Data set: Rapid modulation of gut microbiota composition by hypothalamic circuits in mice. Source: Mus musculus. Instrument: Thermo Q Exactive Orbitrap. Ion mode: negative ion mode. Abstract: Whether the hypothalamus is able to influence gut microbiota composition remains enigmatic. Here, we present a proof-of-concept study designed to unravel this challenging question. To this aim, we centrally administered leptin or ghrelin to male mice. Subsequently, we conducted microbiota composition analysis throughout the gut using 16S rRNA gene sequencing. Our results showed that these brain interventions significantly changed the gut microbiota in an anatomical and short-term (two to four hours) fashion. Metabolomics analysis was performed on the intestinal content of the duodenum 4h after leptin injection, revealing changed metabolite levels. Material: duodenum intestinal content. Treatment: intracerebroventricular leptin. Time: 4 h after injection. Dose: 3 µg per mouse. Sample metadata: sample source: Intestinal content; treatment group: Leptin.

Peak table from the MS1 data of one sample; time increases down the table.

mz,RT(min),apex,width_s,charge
68.996,17.77,4.2e5,35,-
241.094,17.77,9.1e4,23,-
237.950,17.77,7.0e4,71,-
287.173,17.77,4.5e4,13,-
226.967,17.77,3.6e4,81,-
144.068,17.77,3.3e4,170,-
172.942,17.77,3.0e4,61,-
183.005,17.77,2.9e4,26,-
159.880,17.83,2.2e5,74,-
144.925,17.83,4.8e4,187,-
204.925,17.83,4.1e4,87,-
265.877,17.83,2.4e4,23,-
264.934,17.88,4.9e4,71,-
136.911,17.93,4.5e4,45,-
90.981,17.99,3.8e5,22,-
126.021,17.99,3.5e4,26,-
118.905,18.04,5.8e4,547,-
159.067,18.04,3.2e4,110,-
138.861,18.04,2.9e4,19,-
274.152,18.09,1.9e5,13,-
159.973,18.09,1.1e5,219,-
146.973,18.09,6.4e4,74,-
163.930,18.09,3.3e4,23,-
187.099,18.09,2.7e4,45,-
153.032,18.09,2.6e4,22,-
87.009,18.15,4.4e5,868,-
347.194,18.15,1.0e5,13,-
193.036,18.15,4.5e4,35,-
165.043,18.15,3.2e4,135,-
171.987,18.15,2.9e4,45,-
160.963,18.15,2.1e4,19,-
73.971,18.15,1.8e4,19,-
91.027,18.20,3.8e5,68,-
303.167,18.20,7.3e4,19,-
88.041,18.20,6.7e4,64,-
196.948,18.20,3.8e4,84,-
134.001,18.20,3.0e4,26,-
121.006,18.20,2.8e4,39,-
209.067,18.25,8.7e4,135,-
63.993,18.25,7.2e4,164,-
